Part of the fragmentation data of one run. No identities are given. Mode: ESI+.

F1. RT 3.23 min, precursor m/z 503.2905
| ProductMz | Relative % |
| ---: | ---: |
| 89.057 | 100 |
| 133.082 | 95 |
| 319.119 | 50 |
| 486.210 | 36 |
| 177.107 | 27 |
| 361.130 | 23 |
| 180.096 | 21 |
| 301.110 | 19 |
| 126.088 | 13 |
| 236.121 | 12 |
| 134.086 | 10 |
| 487.208 | 9 |
| 501.225 | 9 |
| 229.147 | 8 |

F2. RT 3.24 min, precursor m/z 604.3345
| ProductMz | Relative % |
| ---: | ---: |
| 133.082 | 100 |
| 587.310 | 67 |
| 155.066 | 48 |
| 89.057 | 47 |
| 177.107 | 41 |
| 261.126 | 28 |
| 111.041 | 25 |
| 305.150 | 24 |
| 588.313 | 22 |
| 99.041 | 20 |
| 604.335 | 17 |
| 87.042 | 16 |
| 199.091 | 15 |
| 173.076 | 13 |

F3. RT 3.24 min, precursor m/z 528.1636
| ProductMz | Relative % |
| ---: | ---: |
| 525.272 | 100 |
| 528.164 | 84 |
| 526.275 | 28 |
| 389.068 | 16 |
| 511.139 | 15 |
| 403.084 | 12 |
| 390.074 | 8 |
| 391.081 | 7 |
| 138.087 | 7 |
| 217.103 | 7 |
| 512.142 | 5 |
| 483.144 | 4 |
| 326.040 | 4 |
| 371.059 | 4 |

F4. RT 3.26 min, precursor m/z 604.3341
| ProductMz | Relative % |
| ---: | ---: |
| 133.082 | 100 |
| 89.057 | 58 |
| 587.309 | 53 |
| 155.066 | 44 |
| 177.107 | 34 |
| 111.041 | 24 |
| 87.041 | 22 |
| 99.041 | 21 |
| 588.312 | 17 |
| 173.075 | 13 |
| 305.150 | 13 |
| 125.056 | 13 |
| 199.090 | 11 |
| 131.066 | 11 |

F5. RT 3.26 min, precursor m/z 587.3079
| ProductMz | Relative % |
| ---: | ---: |
| 133.082 | 100 |
| 89.057 | 65 |
| 155.066 | 51 |
| 111.040 | 32 |
| 177.107 | 30 |
| 87.041 | 28 |
| 99.041 | 27 |
| 125.056 | 15 |
| 587.308 | 14 |
| 173.076 | 14 |
| 131.066 | 11 |
| 129.051 | 11 |
| 287.140 | 10 |
| 199.091 | 10 |

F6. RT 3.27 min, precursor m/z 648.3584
| ProductMz | Relative % |
| ---: | ---: |
| 133.082 | 100 |
| 89.057 | 45 |
| 177.107 | 45 |
| 631.333 | 37 |
| 173.076 | 25 |
| 155.066 | 23 |
| 648.358 | 23 |
| 99.041 | 16 |
| 129.051 | 15 |
| 217.100 | 15 |
| 632.336 | 12 |
| 221.132 | 10 |
| 261.125 | 9 |
| 87.041 | 9 |

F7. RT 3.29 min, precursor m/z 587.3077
| ProductMz | Relative % |
| ---: | ---: |
| 585.269 | 100 |
| 133.082 | 58 |
| 89.057 | 42 |
| 155.065 | 25 |
| 87.042 | 21 |
| 177.107 | 18 |
| 111.041 | 17 |
| 99.041 | 16 |
| 173.076 | 8 |
| 125.056 | 8 |
| 131.066 | 6 |
| 199.091 | 6 |
| 175.091 | 6 |
| 129.050 | 6 |

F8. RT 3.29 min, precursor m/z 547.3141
| ProductMz | Relative % |
| ---: | ---: |
| 133.082 | 100 |
| 89.057 | 75 |
| 177.107 | 31 |
| 87.041 | 7 |
| 134.085 | 7 |
| 131.066 | 5 |
| 90.060 | 4 |
| 221.132 | 4 |
| 175.091 | 4 |
| 178.111 | 3 |
| 547.317 | 3 |

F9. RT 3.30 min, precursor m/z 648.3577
| ProductMz | Relative % |
| ---: | ---: |
| 133.081 | 100 |
| 89.057 | 50 |
| 177.107 | 46 |
| 155.065 | 30 |
| 631.333 | 26 |
| 320.186 | 20 |
| 173.076 | 19 |
| 648.358 | 18 |
| 99.040 | 16 |
| 180.096 | 12 |
| 111.040 | 12 |
| 217.102 | 11 |
| 632.336 | 10 |
| 307.156 | 10 |

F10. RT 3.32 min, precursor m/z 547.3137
| ProductMz | Relative % |
| ---: | ---: |
| 133.081 | 100 |
| 89.057 | 83 |
| 177.107 | 33 |
| 87.042 | 8 |
| 134.085 | 7 |
| 320.187 | 5 |
| 131.066 | 5 |
| 180.097 | 5 |
| 90.060 | 4 |
| 221.132 | 4 |
| 547.312 | 4 |
| 175.091 | 3 |
| 178.111 | 3 |

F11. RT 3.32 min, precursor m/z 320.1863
| ProductMz | Relative % |
| ---: | ---: |
| 195.107 | 100 |
| 177.097 | 24 |
| 320.187 | 15 |
| 135.088 | 12 |
| 108.077 | 12 |
| 160.071 | 12 |
| 166.081 | 9 |
| 168.097 | 9 |
| 196.109 | 8 |
| 126.088 | 8 |
| 163.118 | 7 |
| 134.092 | 7 |
| 132.077 | 6 |
| 83.083 | 5 |

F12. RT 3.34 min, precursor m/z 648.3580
| ProductMz | Relative % |
| ---: | ---: |
| 133.082 | 100 |
| 631.332 | 56 |
| 89.057 | 54 |
| 155.065 | 41 |
| 177.106 | 38 |
| 111.040 | 21 |
| 87.041 | 20 |
| 99.041 | 19 |
| 632.336 | 19 |
| 648.358 | 13 |
| 173.075 | 13 |
| 305.150 | 12 |
| 131.066 | 11 |
| 125.056 | 11 |

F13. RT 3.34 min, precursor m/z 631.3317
| ProductMz | Relative % |
| ---: | ---: |
| 133.082 | 100 |
| 89.057 | 59 |
| 155.065 | 44 |
| 177.107 | 34 |
| 111.040 | 25 |
| 87.041 | 21 |
| 99.041 | 19 |
| 631.332 | 14 |
| 173.075 | 13 |
| 125.056 | 13 |
| 199.090 | 11 |
| 131.066 | 11 |
| 129.050 | 10 |
| 175.091 | 9 |

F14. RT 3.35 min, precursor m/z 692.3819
| ProductMz | Relative % |
| ---: | ---: |
| 133.082 | 100 |
| 89.057 | 48 |
| 177.106 | 47 |
| 675.356 | 38 |
| 692.383 | 33 |
| 173.075 | 24 |
| 155.065 | 21 |
| 129.050 | 16 |
| 99.041 | 15 |
| 217.100 | 12 |
| 676.360 | 12 |
| 221.131 | 10 |
| 261.124 | 8 |
| 134.086 | 8 |

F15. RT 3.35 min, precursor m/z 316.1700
| ProductMz | Relative % |
| ---: | ---: |
| 89.057 | 100 |
| 99.040 | 86 |
| 191.064 | 74 |
| 111.041 | 67 |
| 87.041 | 64 |
| 83.047 | 52 |
| 133.081 | 46 |
| 149.055 | 35 |
| 122.060 | 34 |
| 163.071 | 27 |
| 155.065 | 25 |
| 69.031 | 22 |
| 129.050 | 21 |
| 124.070 | 18 |

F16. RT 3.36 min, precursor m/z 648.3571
| ProductMz | Relative % |
| ---: | ---: |
| 133.081 | 100 |
| 89.057 | 57 |
| 631.332 | 48 |
| 155.065 | 38 |
| 177.106 | 36 |
| 87.041 | 21 |
| 111.040 | 21 |
| 99.041 | 19 |
| 632.335 | 16 |
| 173.075 | 13 |
| 131.066 | 11 |
| 125.055 | 11 |
| 287.139 | 10 |
| 199.090 | 10 |

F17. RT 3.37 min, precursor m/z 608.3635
| ProductMz | Relative % |
| ---: | ---: |
| 133.081 | 100 |
| 89.057 | 48 |
| 177.106 | 45 |
| 591.338 | 26 |
| 221.131 | 10 |
| 608.364 | 10 |
| 592.341 | 8 |
| 134.085 | 8 |
| 175.091 | 5 |
| 131.066 | 5 |
| 87.041 | 5 |
| 265.156 | 4 |
| 178.109 | 4 |
| 309.180 | 3 |

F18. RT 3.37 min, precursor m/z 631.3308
| ProductMz | Relative % |
| ---: | ---: |
| 629.291 | 100 |
| 133.081 | 63 |
| 89.057 | 43 |
| 155.065 | 26 |
| 177.106 | 20 |
| 87.041 | 15 |
| 111.040 | 15 |
| 99.041 | 13 |
| 173.076 | 8 |
| 131.066 | 8 |
| 125.055 | 8 |
| 199.090 | 6 |
| 129.050 | 5 |
| 287.138 | 5 |

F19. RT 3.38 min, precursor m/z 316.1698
| ProductMz | Relative % |
| ---: | ---: |
| 251.071 | 100 |
| 207.047 | 94 |
| 277.087 | 79 |
| 149.054 | 65 |
| 233.063 | 63 |
| 150.086 | 62 |
| 293.133 | 62 |
| 161.060 | 54 |
| 163.022 | 51 |
| 89.056 | 36 |
| 196.081 | 36 |
| 174.066 | 34 |
| 218.091 | 30 |
| 191.065 | 30 |

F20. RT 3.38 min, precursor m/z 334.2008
| ProductMz | Relative % |
| ---: | ---: |
| 209.121 | 100 |
| 334.201 | 53 |
| 168.097 | 51 |
| 194.098 | 34 |
| 108.077 | 28 |
| 166.081 | 23 |
| 149.054 | 20 |
| 191.111 | 20 |
| 150.086 | 17 |
| 126.087 | 13 |
| 210.106 | 12 |
| 149.101 | 12 |
| 83.083 | 11 |
| 208.115 | 8 |

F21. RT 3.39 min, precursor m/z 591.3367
| ProductMz | Relative % |
| ---: | ---: |
| 133.081 | 100 |
| 89.057 | 74 |
| 177.106 | 35 |
| 182.075 | 11 |
| 87.041 | 8 |
| 134.085 | 8 |
| 164.065 | 6 |
| 131.065 | 5 |
| 221.131 | 5 |
| 331.150 | 4 |
| 90.060 | 4 |
| 175.091 | 3 |

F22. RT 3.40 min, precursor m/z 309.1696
| ProductMz | Relative % |
| ---: | ---: |
| 126.087 | 100 |
| 166.080 | 78 |
| 138.086 | 60 |
| 164.065 | 59 |
| 136.071 | 47 |
| 83.083 | 37 |
| 291.160 | 33 |
| 152.065 | 9 |
| 124.071 | 9 |
| 263.167 | 8 |
| 127.090 | 7 |
| 165.068 | 7 |
| 167.083 | 6 |
| 249.151 | 6 |

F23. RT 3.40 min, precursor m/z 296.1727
| ProductMz | Relative % |
| ---: | ---: |
| 133.084 | 100 |
| 169.092 | 63 |
| 294.197 | 61 |
| 163.116 | 52 |
| 296.174 | 52 |
| 180.095 | 50 |
| 150.087 | 46 |
| 126.087 | 45 |
| 89.057 | 44 |
| 135.086 | 40 |
| 107.046 | 39 |
| 73.025 | 38 |
| 105.067 | 37 |
| 205.126 | 36 |

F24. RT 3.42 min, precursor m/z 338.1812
| ProductMz | Relative % |
| ---: | ---: |
| 89.057 | 100 |
| 99.041 | 93 |
| 87.041 | 85 |
| 111.040 | 71 |
| 133.081 | 57 |
| 164.065 | 47 |
| 155.064 | 38 |
| 83.047 | 33 |
| 69.032 | 31 |
| 122.060 | 29 |
| 126.087 | 28 |
| 136.071 | 25 |
| 150.087 | 23 |
| 129.050 | 21 |

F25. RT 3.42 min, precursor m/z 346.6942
| ProductMz | Relative % |
| ---: | ---: |
| 180.095 | 100 |
| 89.056 | 71 |
| 133.081 | 52 |
| 87.041 | 50 |
| 99.041 | 48 |
| 111.040 | 39 |
| 155.065 | 29 |
| 83.047 | 20 |
| 124.071 | 19 |
| 122.061 | 18 |
| 164.065 | 17 |
| 69.031 | 16 |
| 129.050 | 16 |
| 204.055 | 13 |

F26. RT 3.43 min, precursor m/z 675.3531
| ProductMz | Relative % |
| ---: | ---: |
| 133.081 | 100 |
| 89.057 | 55 |
| 155.064 | 40 |
| 177.105 | 36 |
| 87.041 | 21 |
| 111.040 | 20 |
| 99.040 | 18 |
| 347.145 | 18 |
| 675.353 | 14 |
| 348.148 | 14 |
| 673.316 | 13 |
| 173.075 | 12 |
| 182.074 | 11 |
| 199.089 | 10 |

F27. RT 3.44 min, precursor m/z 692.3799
| ProductMz | Relative % |
| ---: | ---: |
| 133.081 | 100 |
| 89.057 | 55 |
| 675.354 | 48 |
| 177.106 | 39 |
| 155.065 | 36 |
| 87.041 | 19 |
| 111.040 | 19 |
| 676.357 | 17 |
| 692.380 | 17 |
| 99.040 | 16 |
| 173.075 | 11 |
| 131.066 | 11 |
| 199.090 | 10 |
| 287.138 | 9 |

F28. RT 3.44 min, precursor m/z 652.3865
| ProductMz | Relative % |
| ---: | ---: |
| 133.081 | 100 |
| 89.057 | 49 |
| 177.106 | 44 |
| 635.361 | 24 |
| 182.075 | 24 |
| 652.386 | 14 |
| 221.130 | 10 |
| 164.065 | 10 |
| 636.364 | 9 |
| 134.085 | 8 |
| 131.065 | 6 |
| 87.041 | 6 |
| 175.090 | 6 |
| 265.155 | 5 |

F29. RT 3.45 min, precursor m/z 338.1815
| ProductMz | Relative % |
| ---: | ---: |
| 164.065 | 100 |
| 136.070 | 36 |
| 89.057 | 27 |
| 182.075 | 23 |
| 150.086 | 20 |
| 133.081 | 19 |
| 251.071 | 16 |
| 165.067 | 15 |
| 150.050 | 14 |
| 124.071 | 14 |
| 152.065 | 13 |
| 99.041 | 13 |
| 138.087 | 12 |
| 122.057 | 12 |

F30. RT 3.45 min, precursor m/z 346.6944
| ProductMz | Relative % |
| ---: | ---: |
| 180.095 | 100 |
| 124.071 | 20 |
| 181.098 | 9 |
| 164.065 | 9 |
| 89.056 | 7 |
| 256.040 | 6 |
| 303.160 | 6 |
| 204.056 | 6 |
| 138.087 | 4 |
| 87.040 | 4 |
| 133.079 | 4 |
| 136.072 | 4 |
| 99.040 | 4 |
| 111.040 | 3 |

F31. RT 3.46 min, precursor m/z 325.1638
| ProductMz | Relative % |
| ---: | ---: |
| 164.065 | 100 |
| 136.071 | 41 |
| 182.075 | 18 |
| 165.068 | 8 |
| 126.087 | 5 |
| 137.074 | 4 |

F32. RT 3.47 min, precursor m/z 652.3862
| ProductMz | Relative % |
| ---: | ---: |
| 133.081 | 100 |
| 89.056 | 60 |
| 177.106 | 42 |
| 635.361 | 20 |
| 652.387 | 12 |
| 221.131 | 9 |
| 134.084 | 8 |
| 636.365 | 7 |
| 87.041 | 7 |
| 131.065 | 6 |
| 175.090 | 5 |
| 265.155 | 4 |
| 178.109 | 4 |
| 182.075 | 4 |

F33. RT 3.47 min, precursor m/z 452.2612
| ProductMz | Relative % |
| ---: | ---: |
| 133.081 | 100 |
| 89.057 | 77 |
| 155.065 | 46 |
| 111.040 | 39 |
| 177.106 | 29 |
| 199.089 | 24 |
| 243.114 | 23 |
| 87.041 | 22 |
| 137.055 | 22 |
| 294.146 | 18 |
| 287.139 | 16 |
| 195.115 | 15 |
| 151.091 | 14 |
| 432.196 | 12 |

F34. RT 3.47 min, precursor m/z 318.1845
| ProductMz | Relative % |
| ---: | ---: |
| 196.089 | 100 |
| 276.149 | 69 |
| 89.056 | 45 |
| 180.096 | 38 |
| 148.070 | 28 |
| 133.061 | 26 |
| 162.047 | 25 |
| 133.081 | 24 |
| 208.088 | 23 |
| 108.077 | 21 |
| 73.026 | 20 |
| 166.082 | 20 |
| 136.069 | 20 |
| 120.076 | 18 |

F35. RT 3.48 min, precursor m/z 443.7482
| ProductMz | Relative % |
| ---: | ---: |
| 133.081 | 100 |
| 89.056 | 90 |
| 155.064 | 38 |
| 111.040 | 36 |
| 180.095 | 32 |
| 87.041 | 30 |
| 177.107 | 28 |
| 199.088 | 21 |
| 185.158 | 18 |
| 274.146 | 18 |
| 287.136 | 17 |
| 137.055 | 16 |
| 86.093 | 15 |
| 243.113 | 15 |

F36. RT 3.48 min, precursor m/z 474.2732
| ProductMz | Relative % |
| ---: | ---: |
| 133.081 | 100 |
| 89.057 | 71 |
| 333.133 | 55 |
| 155.065 | 39 |
| 111.040 | 31 |
| 199.089 | 29 |
| 177.106 | 28 |
| 243.113 | 25 |
| 287.139 | 23 |
| 87.041 | 22 |
| 137.055 | 22 |
| 195.114 | 19 |
| 180.095 | 17 |
| 151.091 | 16 |

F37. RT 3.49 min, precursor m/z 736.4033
| ProductMz | Relative % |
| ---: | ---: |
| 133.081 | 100 |
| 89.056 | 52 |
| 719.378 | 48 |
| 177.105 | 41 |
| 155.064 | 33 |
| 736.404 | 25 |
| 720.381 | 20 |
| 87.041 | 17 |
| 111.040 | 15 |
| 99.040 | 14 |
| 173.074 | 11 |
| 131.065 | 11 |
| 199.089 | 10 |
| 175.090 | 9 |

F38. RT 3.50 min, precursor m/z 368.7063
| ProductMz | Relative % |
| ---: | ---: |
| 89.056 | 100 |
| 133.081 | 71 |
| 99.040 | 66 |
| 87.041 | 56 |
| 111.040 | 43 |
| 155.065 | 35 |
| 122.060 | 27 |
| 83.046 | 24 |
| 69.031 | 21 |
| 177.106 | 19 |
| 129.050 | 19 |
| 144.073 | 14 |
| 125.055 | 13 |
| 137.054 | 13 |

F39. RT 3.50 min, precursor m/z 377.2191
| ProductMz | Relative % |
| ---: | ---: |
| 89.057 | 100 |
| 133.081 | 81 |
| 87.041 | 51 |
| 111.040 | 46 |
| 99.040 | 45 |
| 189.105 | 40 |
| 155.065 | 37 |
| 122.061 | 27 |
| 177.105 | 22 |
| 144.073 | 20 |
| 171.094 | 20 |
| 129.050 | 17 |
| 83.046 | 16 |
| 125.091 | 15 |

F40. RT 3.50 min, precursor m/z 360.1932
| ProductMz | Relative % |
| ---: | ---: |
| 89.056 | 100 |
| 133.081 | 62 |
| 87.041 | 35 |
| 99.040 | 35 |
| 111.040 | 24 |
| 177.105 | 21 |
| 155.065 | 16 |
| 122.060 | 15 |
| 73.027 | 15 |
| 129.050 | 14 |
| 126.087 | 13 |
| 251.070 | 11 |
| 125.055 | 11 |
| 83.046 | 11 |

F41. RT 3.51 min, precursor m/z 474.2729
| ProductMz | Relative % |
| ---: | ---: |
| 133.081 | 100 |
| 89.056 | 71 |
| 155.065 | 36 |
| 111.040 | 31 |
| 177.105 | 29 |
| 199.089 | 28 |
| 243.114 | 23 |
| 333.132 | 20 |
| 87.041 | 19 |
| 195.115 | 18 |
| 287.138 | 16 |
| 137.055 | 15 |
| 151.091 | 14 |
| 95.046 | 14 |

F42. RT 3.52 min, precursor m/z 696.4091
| ProductMz | Relative % |
| ---: | ---: |
| 133.081 | 100 |
| 89.056 | 53 |
| 177.105 | 44 |
| 679.383 | 23 |
| 696.409 | 18 |
| 221.130 | 10 |
| 680.387 | 8 |
| 134.084 | 8 |
| 87.041 | 7 |
| 131.065 | 6 |
| 175.090 | 6 |
| 265.154 | 5 |
| 178.109 | 4 |
| 309.178 | 3 |

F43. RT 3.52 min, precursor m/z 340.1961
| ProductMz | Relative % |
| ---: | ---: |
| 89.056 | 100 |
| 247.087 | 77 |
| 133.081 | 58 |
| 163.032 | 48 |
| 164.064 | 32 |
| 73.026 | 31 |
| 205.042 | 31 |
| 166.081 | 21 |
| 149.073 | 20 |
| 136.071 | 19 |
| 124.074 | 17 |
| 219.093 | 17 |
| 102.063 | 16 |
| 80.051 | 15 |

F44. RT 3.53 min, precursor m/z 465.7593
| ProductMz | Relative % |
| ---: | ---: |
| 133.080 | 100 |
| 89.056 | 85 |
| 111.039 | 37 |
| 177.106 | 30 |
| 155.065 | 30 |
| 87.041 | 24 |
| 199.089 | 22 |
| 137.055 | 19 |
| 195.114 | 17 |
| 243.113 | 17 |
| 151.091 | 17 |
| 95.045 | 16 |
| 180.095 | 12 |
| 239.139 | 12 |

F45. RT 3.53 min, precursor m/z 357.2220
| ProductMz | Relative % |
| ---: | ---: |
| 89.056 | 100 |
| 133.081 | 82 |
| 180.058 | 59 |
| 126.086 | 27 |
| 177.105 | 26 |
| 102.064 | 24 |
| 73.026 | 19 |
| 124.075 | 17 |
| 138.049 | 16 |
| 152.065 | 14 |
| 80.052 | 10 |
| 87.041 | 8 |
| 86.092 | 7 |
| 212.085 | 7 |

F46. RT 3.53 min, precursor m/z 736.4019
| ProductMz | Relative % |
| ---: | ---: |
| 133.081 | 100 |
| 89.056 | 47 |
| 177.105 | 43 |
| 719.376 | 40 |
| 155.064 | 32 |
| 736.400 | 23 |
| 87.041 | 17 |
| 720.379 | 16 |
| 111.039 | 16 |
| 131.064 | 14 |
| 199.089 | 11 |
| 180.095 | 11 |
| 243.113 | 10 |
| 99.040 | 10 |

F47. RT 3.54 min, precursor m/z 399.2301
| ProductMz | Relative % |
| ---: | ---: |
| 89.056 | 100 |
| 133.080 | 100 |
| 87.041 | 51 |
| 99.040 | 49 |
| 155.064 | 41 |
| 111.039 | 40 |
| 177.105 | 30 |
| 122.060 | 30 |
| 144.072 | 22 |
| 129.049 | 19 |
| 100.047 | 15 |
| 83.046 | 15 |
| 69.031 | 14 |
| 131.065 | 13 |

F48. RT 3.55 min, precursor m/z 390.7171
| ProductMz | Relative % |
| ---: | ---: |
| 89.056 | 100 |
| 133.080 | 74 |
| 99.040 | 54 |
| 87.040 | 52 |
| 111.039 | 40 |
| 155.064 | 40 |
| 122.060 | 30 |
| 144.072 | 20 |
| 129.049 | 19 |
| 100.047 | 18 |
| 83.046 | 18 |
| 177.105 | 17 |
| 69.031 | 15 |
| 125.054 | 14 |

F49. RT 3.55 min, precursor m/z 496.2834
| ProductMz | Relative % |
| ---: | ---: |
| 133.080 | 100 |
| 89.056 | 76 |
| 155.064 | 33 |
| 177.105 | 33 |
| 111.039 | 28 |
| 199.088 | 26 |
| 243.113 | 21 |
| 195.114 | 19 |
| 87.041 | 19 |
| 287.137 | 18 |
| 137.054 | 16 |
| 291.158 | 14 |
| 239.139 | 14 |
| 95.045 | 12 |

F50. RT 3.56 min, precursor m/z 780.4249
| ProductMz | Relative % |
| ---: | ---: |
| 133.080 | 100 |
| 89.056 | 45 |
| 763.399 | 45 |
| 177.105 | 44 |
| 780.425 | 33 |
| 155.064 | 30 |
| 764.402 | 20 |
| 87.041 | 15 |
| 111.039 | 13 |
| 99.040 | 12 |
| 131.065 | 11 |
| 173.074 | 10 |
| 199.088 | 10 |
| 221.129 | 9 |

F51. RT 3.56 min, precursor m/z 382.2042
| ProductMz | Relative % |
| ---: | ---: |
| 89.056 | 100 |
| 133.080 | 83 |
| 99.040 | 33 |
| 87.040 | 33 |
| 111.039 | 27 |
| 380.227 | 24 |
| 177.105 | 23 |
| 73.026 | 17 |
| 155.064 | 16 |
| 83.046 | 15 |
| 122.061 | 13 |
| 102.064 | 13 |
| 380.189 | 11 |
| 144.072 | 11 |

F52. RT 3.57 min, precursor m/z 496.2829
| ProductMz | Relative % |
| ---: | ---: |
| 133.080 | 100 |
| 89.056 | 76 |
| 177.105 | 31 |
| 155.064 | 30 |
| 111.039 | 28 |
| 87.040 | 20 |
| 243.113 | 19 |
| 199.088 | 19 |
| 195.114 | 18 |
| 287.137 | 14 |
| 239.139 | 14 |
| 151.090 | 13 |
| 137.054 | 13 |
| 113.055 | 11 |

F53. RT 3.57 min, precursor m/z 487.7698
| ProductMz | Relative % |
| ---: | ---: |
| 133.080 | 100 |
| 89.056 | 87 |
| 333.130 | 80 |
| 155.064 | 35 |
| 111.039 | 33 |
| 177.104 | 32 |
| 87.040 | 22 |
| 199.088 | 19 |
| 243.112 | 18 |
| 195.114 | 17 |
| 239.140 | 14 |
| 137.054 | 14 |
| 180.095 | 12 |
| 151.090 | 12 |

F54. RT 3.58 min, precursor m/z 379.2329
| ProductMz | Relative % |
| ---: | ---: |
| 89.056 | 100 |
| 133.080 | 100 |
| 177.105 | 32 |
| 102.063 | 24 |
| 124.075 | 20 |
| 73.026 | 18 |
| 80.052 | 14 |
| 87.040 | 11 |
| 155.093 | 8 |
| 146.088 | 8 |
| 134.083 | 6 |
| 180.094 | 6 |
| 90.059 | 5 |
| 111.068 | 4 |

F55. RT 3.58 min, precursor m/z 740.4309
| ProductMz | Relative % |
| ---: | ---: |
| 133.080 | 100 |
| 89.056 | 47 |
| 177.105 | 46 |
| 740.432 | 25 |
| 723.406 | 23 |
| 221.129 | 11 |
| 724.409 | 10 |
| 134.084 | 8 |
| 175.089 | 7 |
| 131.065 | 7 |
| 87.041 | 6 |
| 265.153 | 5 |
| 178.108 | 4 |
| 309.177 | 4 |

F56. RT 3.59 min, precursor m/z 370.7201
| ProductMz | Relative % |
| ---: | ---: |
| 89.056 | 100 |
| 133.080 | 66 |
| 177.106 | 21 |
| 102.063 | 19 |
| 73.026 | 18 |
| 124.075 | 15 |
| 87.040 | 14 |
| 80.052 | 13 |
| 150.031 | 11 |
| 214.044 | 7 |
| 90.059 | 6 |
| 126.086 | 6 |
| 109.097 | 5 |
| 180.096 | 5 |

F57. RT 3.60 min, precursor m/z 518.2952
| ProductMz | Relative % |
| ---: | ---: |
| 133.080 | 100 |
| 89.056 | 74 |
| 177.105 | 34 |
| 155.064 | 29 |
| 111.039 | 22 |
| 199.088 | 22 |
| 243.112 | 21 |
| 87.040 | 18 |
| 195.114 | 17 |
| 287.137 | 17 |
| 137.054 | 14 |
| 239.139 | 13 |
| 151.090 | 13 |
| 95.045 | 10 |

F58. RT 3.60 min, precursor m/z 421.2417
| ProductMz | Relative % |
| ---: | ---: |
| 133.080 | 100 |
| 89.056 | 97 |
| 87.040 | 44 |
| 155.064 | 39 |
| 99.040 | 38 |
| 177.105 | 34 |
| 111.039 | 33 |
| 122.060 | 29 |
| 144.072 | 26 |
| 129.049 | 19 |
| 131.064 | 14 |
| 100.047 | 13 |
| 125.054 | 13 |
| 166.084 | 12 |

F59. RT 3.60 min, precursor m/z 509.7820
| ProductMz | Relative % |
| ---: | ---: |
| 133.080 | 100 |
| 89.056 | 75 |
| 177.105 | 28 |
| 155.064 | 28 |
| 111.039 | 27 |
| 87.040 | 19 |
| 199.088 | 18 |
| 243.112 | 18 |
| 195.114 | 17 |
| 137.054 | 15 |
| 287.137 | 13 |
| 239.139 | 12 |
| 151.090 | 11 |
| 95.045 | 11 |

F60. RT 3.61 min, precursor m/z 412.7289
| ProductMz | Relative % |
| ---: | ---: |
| 89.056 | 100 |
| 133.080 | 87 |
| 87.041 | 54 |
| 99.040 | 45 |
| 111.039 | 35 |
| 155.064 | 33 |
| 122.060 | 30 |
| 177.105 | 27 |
| 129.049 | 19 |
| 144.072 | 16 |
| 69.031 | 15 |
| 100.047 | 15 |
| 125.054 | 15 |
| 83.045 | 14 |

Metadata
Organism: Homo sapiens
Mass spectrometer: impact
Run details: method: C18 reverse phase, positive ESI, Bruker Maxis Impact; clinical group: healthy; material: feces; extract: methanol-water (1:1)
Dataset: SEED Grants - - Fecal
